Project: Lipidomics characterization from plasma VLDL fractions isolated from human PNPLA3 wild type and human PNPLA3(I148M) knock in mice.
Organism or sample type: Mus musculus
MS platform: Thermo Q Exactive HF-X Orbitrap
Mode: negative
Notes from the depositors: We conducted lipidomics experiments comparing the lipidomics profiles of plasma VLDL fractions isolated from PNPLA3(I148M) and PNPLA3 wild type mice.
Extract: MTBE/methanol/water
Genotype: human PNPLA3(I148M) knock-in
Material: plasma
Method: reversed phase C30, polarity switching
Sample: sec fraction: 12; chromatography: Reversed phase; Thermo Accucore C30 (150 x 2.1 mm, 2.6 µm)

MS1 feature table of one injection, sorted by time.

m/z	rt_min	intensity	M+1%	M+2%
248.730	25.77	5.6e4	-	-
226.918	25.77	5.0e4	-	-
440.889	25.81	1.2e5	-	-
348.859	25.86	1.3e5	-	-
303.914	25.86	9.5e4	-	-
249.041	25.88	1.8e5	-	-
249.964	25.91	5.3e4	-	-
248.945	25.95	1.0e5	-	-
508.876	26.01	6.7e4	-	-
576.864	26.04	4.6e4	-	-
303.914	26.06	1.7e5	-	-
248.905	26.07	1.9e5	-	-
249.002	26.07	1.0e5	-	-
224.893	26.07	7.8e4	-	-
248.997	26.21	7.6e4	-	-
319.890	26.21	5.3e4	-	-
224.896	26.22	7.5e4	-	-
249.049	26.31	1.9e5	-	-
224.894	26.39	7.3e4	-	-
202.918	26.40	1.4e5	-	-
266.910	26.40	5.4e4	-	-
253.083	26.40	5.3e4	-	-
248.941	26.43	8.6e4	-	-
258.878	26.49	4.2e4	-	-
200.919	26.54	1.7e5	-	-
248.945	26.54	8.0e4	-	-
248.997	26.59	7.0e4	-	-
224.896	26.62	7.0e4	-	-
248.850	26.63	5.0e4	-	-
258.878	26.65	5.1e4	-	-
225.897	26.65	4.5e4	-	-
249.004	26.69	9.0e4	-	-
239.067	26.71	4.2e4	-	-
243.060	26.81	4.1e4	-	-
324.869	26.86	4.2e4	-	-
248.940	26.96	1.2e5	-	-
248.997	26.96	9.1e4	-	-
210.897	26.96	4.2e4	-	-
224.894	26.99	1.1e5	-	-
390.871	27.01	1.4e5	-	-
348.859	27.01	1.2e5	-	-
246.853	27.01	7.5e4	-	-
232.932	27.01	6.3e4	-	-
229.937	27.01	5.1e4	-	-
326.866	27.01	4.8e4	-	-
256.881	27.05	4.2e4	-	-
249.042	27.10	1.8e5	-	-
266.910	27.13	4.3e4	-	-
224.891	27.17	4.8e4	-	-
245.989	27.20	5.1e4	-	-
249.002	27.22	1.0e5	-	-
248.949	27.24	8.3e4	-	-
426.886	27.31	4.8e4	-	-
239.903	27.33	4.2e4	-	-
346.884	27.34	4.5e4	-	-
225.897	27.36	5.9e4	-	-
250.981	27.36	5.1e4	-	-
229.050	27.36	5.1e4	-	-
229.008	27.37	7.2e4	-	-
331.973	27.40	5.1e4	-	-
348.883	27.40	4.3e4	-	-
248.730	27.42	5.1e4	-	-
229.051	27.48	4.5e4	-	-
257.939	27.49	1.4e5	-	-
390.872	27.49	7.7e4	-	-
248.829	27.49	4.2e4	-	-
249.006	27.51	1.2e5	-	-
232.932	27.51	5.7e4	-	-
248.945	27.52	1.0e5	-	-
224.894	27.57	1.0e5	-	-
226.801	27.58	6.2e4	-	-
348.857	27.58	5.0e4	-	-
260.916	27.58	4.1e4	-	-
248.949	27.69	9.6e4	-	-
248.937	27.69	6.7e4	-	-
244.055	27.70	4.7e4	-	-
514.893	27.76	4.4e4	-	-
243.060	27.79	4.4e4	-	-
301.526	27.81	4.4e4	-	-
245.989	27.82	4.4e4	-	-
249.214	27.85	4.9e4	-	-
247.105	27.88	5.2e4	-	-
253.083	27.88	4.3e4	-	-
249.041	27.91	1.8e5	-	-
481.923	27.93	4.1e4	-	-
248.829	27.95	5.5e4	-	-
514.894	27.96	4.6e4	-	-
394.891	27.96	4.5e4	-	-
346.884	27.98	5.3e4	-	-
248.997	28.01	1.3e5	-	-
348.857	28.01	5.0e4	-	-
232.932	28.01	4.5e4	-	-
250.981	28.02	5.3e4	-	-
249.120	28.02	4.6e4	-	-
249.964	28.02	4.5e4	-	-
316.948	28.07	7.3e4	-	-
331.973	28.07	5.7e4	-	-
384.936	28.08	4.8e4	-	-
303.914	28.08	4.3e4	-	-
371.119	28.13	4.2e4	-	-
